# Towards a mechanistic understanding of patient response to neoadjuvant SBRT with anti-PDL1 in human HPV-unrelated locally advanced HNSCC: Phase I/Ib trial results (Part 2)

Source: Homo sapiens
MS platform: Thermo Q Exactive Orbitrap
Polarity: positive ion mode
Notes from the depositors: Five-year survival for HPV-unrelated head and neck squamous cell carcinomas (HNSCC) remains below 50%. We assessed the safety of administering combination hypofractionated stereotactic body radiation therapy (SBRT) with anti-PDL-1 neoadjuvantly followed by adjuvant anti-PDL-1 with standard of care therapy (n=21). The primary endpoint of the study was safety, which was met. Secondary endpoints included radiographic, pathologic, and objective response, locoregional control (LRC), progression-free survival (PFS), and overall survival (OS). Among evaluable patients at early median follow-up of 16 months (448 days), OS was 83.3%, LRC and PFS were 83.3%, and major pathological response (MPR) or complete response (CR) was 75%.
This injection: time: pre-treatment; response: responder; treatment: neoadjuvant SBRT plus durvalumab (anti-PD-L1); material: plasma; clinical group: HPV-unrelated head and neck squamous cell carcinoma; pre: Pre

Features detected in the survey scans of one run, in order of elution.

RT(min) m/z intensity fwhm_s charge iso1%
0.87 85.065 8.1e4 23 - -
0.87 647.026 8.0e4 3 - -
0.87 207.050 6.5e4 5 - -
0.87 72.044 6.0e4 9 - -
0.87 546.038 5.9e4 2 - -
0.87 98.096 5.8e4 25 - -
0.87 445.975 5.6e4 3 - -
0.87 347.928 4.8e4 6 - -
0.87 117.066 4.5e4 6 - -
0.87 112.039 4.1e4 2 - -
0.87 132.048 3.8e4 11 - -
0.88 633.007 4.1e5 2 - -
0.88 96.044 3.5e5 2 - -
0.88 433.977 3.5e5 3 1 19
0.88 469.999 3.4e5 3 1 19
0.88 68.997 2.9e5 2 - -
0.88 631.006 2.3e5 2 - -
0.88 211.058 2.2e5 2 - -
0.88 87.007 2.2e5 2 - -
0.88 123.044 2.2e5 2 - -
0.88 451.988 2.0e5 3 1 22
0.88 621.004 2.0e5 3 1 26
0.88 116.107 1.9e5 7 - -
0.88 238.091 1.7e5 11 - -
0.88 192.069 1.6e5 2 - -
0.88 171.029 1.5e5 2 - -
0.88 350.015 1.5e5 18 - -
0.88 143.034 1.4e5 2 - -
0.88 114.055 1.4e5 3 - -
0.88 427.981 1.3e5 4 - -
0.88 629.998 1.2e5 3 - -
0.88 199.042 1.2e5 3 - -
0.88 201.955 9.7e4 13 - -
0.88 180.029 9.4e4 3 - -
0.88 374.108 8.8e4 2 - -
0.88 148.097 8.6e4 14 - -
0.88 538.956 8.4e4 3 - -
0.88 189.039 7.4e4 3 - -
0.88 686.918 6.7e4 3 - -
0.88 839.052 6.5e4 2 - -
0.88 288.983 6.3e4 9 - -
0.88 601.045 6.1e4 2 - -
0.88 92.071 5.5e4 12 - -
0.88 120.102 4.7e4 25 - -
0.88 249.951 4.1e4 5 - -
0.88 218.023 4.1e4 3 - -
0.88 526.954 4.0e4 6 - -
0.88 328.983 3.2e5 7 1 14
0.88 305.967 2.7e5 7 - -
0.88 426.982 1.3e5 5 - -
0.88 446.004 1.2e5 5 - -
0.88 132.065 1.1e5 2 - -
0.88 234.060 1.0e5 3 - -
0.88 446.973 9.9e4 3 - -
0.88 538.035 9.5e4 6 - -
0.88 651.980 8.3e4 4 - -
0.88 220.994 8.0e4 5 - -
0.88 335.977 7.7e4 8 - -
0.88 599.057 7.6e4 2 - -
0.88 304.983 6.4e4 8 - -
0.88 146.081 6.4e4 7 - -
0.88 322.076 6.3e4 3 - -
0.88 338.985 6.3e4 5 - -
0.88 255.231 6.1e4 63 - -
0.88 535.949 6.0e4 4 - -
0.88 351.012 5.9e4 4 - -
0.88 188.055 5.9e4 1 - -
0.88 96.515 5.8e4 10 - -
0.88 761.829 5.5e4 3 - -
0.88 245.980 5.5e4 11 - -
0.88 221.493 5.5e4 4 - -
0.88 458.007 5.4e4 4 - -
0.88 546.067 4.8e4 3 - -
0.88 356.009 4.7e4 5 - -
0.88 189.087 4.2e4 3 - -
0.88 160.060 4.0e4 3 - -
0.88 99.080 3.9e4 15 - -
0.88 83.085 3.9e4 3 - -
0.88 173.081 3.7e4 6 - -
0.88 529.041 3.6e4 3 - -
0.89 219.047 2.4e5 57 1 16
0.89 238.988 7.9e4 16 - -
0.89 235.071 5.9e4 7 - -
0.89 160.133 5.1e4 24 - -
0.89 153.127 4.4e4 4 - -
0.89 261.009 4.3e4 17 - -
0.89 86.060 1.8e5 65 - -
0.89 328.014 7.1e4 6 - -
0.89 324.128 4.5e4 3 - -
0.90 510.861 1.3e5 10 - -
0.90 295.974 5.9e4 12 - -
0.90 158.117 5.3e4 24 - -
0.90 128.071 4.7e4 58 - -
0.90 159.013 4.6e4 3 - -
0.91 163.075 3.9e4 5 - -
0.91 204.964 3.3e4 5 - -
0.92 291.975 4.1e5 15 1 12
0.92 310.003 9.4e4 7 - -
0.92 294.959 8.5e4 10 - -
0.92 144.997 8.4e4 10 - -
0.92 181.033 4.2e4 2 - -
0.92 73.065 3.8e4 3 - -
0.92 180.034 3.8e4 3 - -
0.92 285.984 3.7e4 8 - -
0.92 196.993 8.5e4 7 - -
0.92 235.003 7.5e4 9 - -
0.92 342.015 5.5e4 15 - -
0.92 318.999 5.3e4 9 - -
0.92 362.983 4.7e4 11 - -
0.92 329.034 3.5e4 2 - -
0.92 187.940 3.3e4 3 - -
0.92 228.232 3.3e4 5 - -
0.93 168.013 4.3e5 7 - -
0.93 661.840 1.1e5 10 - -
0.93 112.519 6.2e4 6 - -
0.93 335.986 6.2e4 8 - -
0.93 307.991 5.2e4 12 - -
0.93 166.018 4.8e4 6 - -
0.93 166.506 4.3e4 8 - -
0.93 172.992 5.3e4 7 - -
0.93 314.982 5.2e4 8 - -
0.93 167.017 4.5e4 4 - -
0.93 304.998 3.8e4 2 - -
0.93 169.013 3.7e4 5 - -
0.94 214.003 9.0e4 12 - -
0.94 142.123 5.5e4 22 - -
0.94 317.939 5.3e4 11 - -
0.94 179.093 4.0e4 3 - -
0.94 154.997 3.7e4 9 - -
0.94 196.008 1.7e5 7 - -
0.94 103.095 9.4e4 22 - -
0.94 162.149 8.4e4 22 - -
0.94 152.002 6.6e4 9 - -
0.94 282.930 6.6e4 8 - -
0.94 210.009 6.1e4 7 - -
0.94 265.980 4.0e4 7 - -
0.94 232.953 4.0e4 15 - -
0.94 125.529 3.7e4 3 - -
0.94 224.988 3.6e4 3 - -
0.94 72.044 3.3e4 4 - -
0.94 102.066 3.1e4 2 - -
0.95 291.951 4.0e5 15 - -
0.95 219.966 1.7e5 13 - -
0.95 322.949 1.1e5 16 - -
0.95 153.002 5.0e4 10 - -
0.95 324.945 4.0e4 12 - -
0.95 304.024 3.9e4 9 - -
0.95 313.034 3.2e4 2 - -
0.96 281.922 2.3e5 14 - -
0.96 130.982 6.2e4 8 - -
0.96 264.964 6.1e4 8 - -
0.96 127.075 5.8e4 25 - -
0.96 133.105 1.8e5 11 - -
0.96 332.977 1.7e5 17 - -
0.96 240.987 1.3e5 14 - -
0.96 113.060 6.5e4 56 - -
0.96 316.941 4.8e4 8 - -
0.96 307.909 4.1e4 11 - -
0.96 351.012 4.0e4 32 - -
0.96 256.030 3.9e4 4 - -
0.96 198.041 2.9e4 5 - -
0.97 172.977 3.2e5 13 - -
0.97 127.123 6.3e4 22 - -
0.97 201.024 4.6e4 11 - -
0.97 172.018 2.9e4 2 - -
0.98 196.045 3.2e5 12 - -
0.98 181.993 8.9e4 14 - -
0.98 96.515 3.8e4 14 - -
0.99 100.039 5.7e4 53 - -
0.99 214.988 3.4e4 8 - -
0.99 127.039 3.0e4 4 - -
0.99 132.531 1.9e5 2 - -
0.99 112.519 8.0e4 5 - -
0.99 237.954 7.4e4 26 - -
0.99 81.520 4.7e4 21 - -
0.99 185.114 4.4e4 31 - -
0.99 195.049 3.6e4 7 - -
0.99 116.524 3.2e4 2 - -
0.99 129.055 3.1e4 12 - -
0.99 356.009 3.1e4 7 - -
0.99 115.954 3.0e4 3 - -
0.99 114.971 2.6e4 3 - -
1.00 224.039 2.1e5 11 - -
1.00 147.113 2.8e4 5 - -
1.00 138.980 2.5e4 7 - -
1.00 155.994 5.1e4 20 - -
1.01 194.049 3.5e4 11 - -
1.01 152.071 2.7e4 11 - -
1.02 224.988 3.3e4 11 - -
1.02 144.043 2.6e4 2 - -
1.02 94.065 2.6e4 10 - -
1.02 137.964 2.4e4 4 - -
1.02 283.919 6.2e4 16 - -
1.03 146.081 4.5e4 14 - -
1.03 129.066 2.9e4 6 - -
1.03 295.988 2.8e4 9 - -
1.03 156.966 2.7e4 3 - -
1.03 313.998 2.6e4 2 - -
1.04 83.068 7.1e4 24 - -
1.04 99.014 5.1e4 12 - -
1.04 367.991 2.8e4 4 - -
1.04 716.702 2.7e4 2 - -
1.06 104.107 3.2e5 22 - -
1.06 194.117 8.7e4 9 - -
1.06 236.956 6.5e4 24 - -
1.06 159.084 2.8e4 5 - -
1.06 127.039 2.7e4 2 - -
1.06 152.939 1.4e5 35 - -
1.06 112.520 1.1e5 25 - -
1.06 143.118 8.7e4 23 - -
1.06 198.052 4.1e4 7 - -
1.06 101.012 3.2e4 3 - -
1.06 155.070 3.2e4 17 - -
1.06 116.524 3.0e4 6 - -
1.06 362.983 2.7e4 3 - -
1.06 116.082 2.5e4 7 - -
1.07 97.991 5.0e4 44 - -
1.08 100.513 1.6e5 52 - -
1.08 154.050 5.9e4 11 - -
1.08 124.039 2.7e4 8 - -
1.08 153.066 3.5e5 11 - -
1.08 181.026 1.4e5 10 - -
1.08 234.133 3.1e4 4 - -
1.08 130.123 2.8e4 11 - -
1.09 226.084 4.2e4 6 - -
1.09 97.040 2.7e4 10 - -
1.09 674.808 2.5e4 4 - -
1.10 218.138 1.3e5 6 - -
1.10 138.480 3.2e4 9 - -
1.10 103.956 3.0e4 8 - -
1.10 190.050 2.9e4 14 - -
1.10 94.545 2.3e4 4 - -
1.11 356.010 2.9e4 6 - -
1.11 79.042 4.1e5 21 - -
1.11 144.138 9.6e4 23 - -
1.11 313.998 2.7e4 5 - -
1.11 70.013 2.6e4 3 - -
1.12 145.960 2.5e4 4 - -
1.12 187.931 3.3e4 10 - -
1.12 85.078 3.2e4 12 - -
1.13 83.085 3.2e4 18 - -
1.13 101.011 2.9e4 5 - -
1.14 82.537 1.3e5 42 - -
1.14 223.080 5.3e4 13 - -
1.14 125.529 4.9e4 17 - -
1.14 232.980 3.7e4 7 - -
1.14 201.972 3.6e4 8 - -
1.14 208.190 3.6e4 3 - -
1.14 136.925 3.4e4 16 - -
1.14 211.136 3.3e4 5 - -
1.14 126.055 3.3e4 17 - -
1.14 153.033 3.2e4 3 - -
1.14 126.091 3.0e4 3 - -
1.14 323.885 2.5e4 4 - -
1.14 160.097 2.5e4 3 - -
1.14 250.075 4.6e4 16 - -
1.14 118.065 1.9e4 3 - -
1.15 70.492 2.4e4 3 - -
1.15 229.011 2.2e4 5 - -
1.15 486.864 4.4e4 18 - -
1.15 266.086 4.4e4 15 - -
1.16 229.055 8.3e4 16 - -
1.16 88.503 5.9e4 39 - -
1.16 156.997 3.2e4 4 - -
1.16 176.128 3.0e4 12 - -
1.16 241.216 2.5e4 4 - -
1.16 302.019 2.1e4 4 - -
1.17 266.123 1.4e5 12 - -
1.17 167.056 2.8e4 5 - -
1.17 99.080 2.7e4 4 - -
1.17 199.029 1.2e5 39 - -
1.17 242.034 8.3e4 16 - -
1.17 219.976 3.8e4 26 - -
1.17 157.122 2.5e4 4 - -
1.18 225.075 2.6e4 4 - -
1.19 99.014 5.4e4 4 - -
1.19 226.073 4.1e4 14 - -
1.20 101.012 3.6e4 7 - -
1.20 114.964 2.1e4 4 - -
1.20 133.930 8.5e4 32 - -
1.20 367.991 3.8e4 16 - -
1.20 184.026 3.4e4 11 - -
1.20 139.963 3.3e4 25 - -
1.20 135.925 2.9e4 4 - -
1.20 369.351 2.4e4 3 - -
1.21 79.021 4.0e5 58 - -
1.21 172.956 3.7e5 31 - -
1.21 167.013 3.0e5 24 - -
1.21 130.008 2.7e5 40 - -
1.21 177.952 2.6e5 32 - -
1.21 176.953 2.6e5 23 - -
1.21 143.959 2.0e5 51 - -
1.21 215.983 1.9e5 24 - -
1.21 201.008 1.9e5 17 - -
1.21 151.035 1.7e5 40 - -
1.21 148.018 1.6e5 40 - -
1.21 218.978 1.6e5 26 - -
1.21 132.957 1.4e5 50 - -
1.21 100.967 1.4e5 51 - -
1.21 217.979 1.2e5 17 - -
1.21 154.967 1.2e5 49 - -
1.21 324.216 1.2e5 30 - -
1.21 102.013 1.1e5 40 - -
1.21 171.034 1.1e5 36 - -
1.21 178.949 1.1e5 24 - -
1.21 151.941 9.3e4 32 - -
1.21 145.954 8.4e4 43 - -
1.21 381.985 8.4e4 15 - -
1.21 174.953 8.3e4 3 - -
1.21 131.930 6.9e4 31 - -
1.21 189.959 6.7e4 23 - -
1.21 194.096 5.6e4 20 - -
1.21 222.081 5.4e4 16 - -
1.21 171.959 5.3e4 19 - -
1.21 155.974 5.2e4 51 - -
1.21 141.102 4.9e4 24 - -
1.21 129.102 4.9e4 22 - -
1.21 154.936 4.7e4 37 - -
1.21 199.001 4.7e4 43 - -
1.21 181.033 4.5e4 17 - -
1.21 337.014 4.3e4 18 - -
1.21 115.954 4.3e4 41 - -
1.21 139.087 3.5e4 18 - -
1.21 324.883 3.5e4 12 - -
1.21 187.984 3.3e4 23 - -
1.21 250.941 3.2e4 9 - -
1.21 193.989 3.2e4 17 - -
1.21 234.133 3.1e4 10 - -
1.21 329.005 3.1e4 2 - -
1.21 116.524 3.1e4 5 - -
1.21 201.976 3.0e4 16 - -
1.21 76.076 3.0e4 5 - -
1.21 323.885 3.0e4 7 - -
1.21 200.996 3.0e4 22 - -
1.21 297.897 3.0e4 14 - -
1.21 208.191 2.9e4 3 - -
1.21 305.017 2.7e4 6 - -
1.21 137.096 2.4e4 3 - -
1.21 182.029 4.3e5 18 - -
1.21 125.986 2.2e5 37 - -
1.21 142.991 1.2e5 41 - -
1.21 99.959 1.2e5 50 - -
1.21 101.509 8.6e4 38 - -
1.21 334.911 7.3e4 15 - -
1.21 132.035 6.1e4 4 - -
1.21 140.962 5.9e4 31 - -
1.21 180.034 4.9e4 17 - -
1.21 333.913 4.3e4 23 - -
1.21 149.988 4.0e4 27 - -
1.21 214.988 3.5e4 8 - -
1.21 208.039 3.2e4 9 - -
1.21 145.980 3.0e4 30 - -
1.21 292.913 2.9e4 5 - -
1.21 209.154 2.8e4 8 - -
1.21 95.044 2.7e4 8 - -
1.21 151.075 2.7e4 4 - -
1.21 307.889 2.3e4 3 - -
1.22 120.024 2.4e5 41 - -
1.22 111.968 5.4e4 49 - -
1.22 251.074 4.5e4 13 - -
1.22 72.044 3.4e4 41 - -
1.22 205.045 3.3e4 15 - -
1.22 94.065 2.5e4 9 - -
1.23 70.492 3.3e4 4 - -
1.23 187.008 2.6e4 4 - -
1.24 99.014 4.8e4 4 - -
1.25 118.967 9.7e4 49 - -
1.25 134.928 8.8e4 35 - -
1.25 144.043 3.5e4 22 - -
1.25 298.894 3.3e4 25 - -
1.25 101.011 2.8e4 5 - -
1.25 102.536 2.7e4 5 - -
1.25 138.055 2.7e4 7 - -
1.25 159.084 2.1e4 5 - -
1.26 213.983 9.4e4 24 - -
1.26 143.997 7.9e4 38 - -
1.26 128.118 5.2e4 33 - -
1.26 100.087 5.1e4 19 - -
1.26 129.066 4.4e4 17 - -
1.26 211.136 4.4e4 8 - -
1.26 127.075 4.3e4 4 - -
1.26 344.014 3.6e4 32 - -
1.26 116.082 3.3e4 9 - -
1.26 163.075 3.1e4 18 - -
1.26 301.140 3.0e4 20 - -
1.26 172.018 2.9e4 21 - -
1.26 204.989 2.8e4 4 - -
1.26 97.065 2.6e4 4 - -
1.26 124.978 2.6e4 4 - -
1.26 118.065 2.3e4 4 - -
1.26 181.122 2.3e4 3 - -
1.26 168.123 2.3e4 2 - -
1.26 313.998 2.1e4 3 - -
1.26 75.055 2.5e5 43 - -
1.26 87.092 2.2e5 22 - -
1.26 126.103 1.0e5 16 - -
1.26 88.039 8.9e4 54 - -
1.26 98.071 8.0e4 39 - -
1.26 97.514 7.1e4 41 - -
1.26 99.055 6.3e4 53 - -
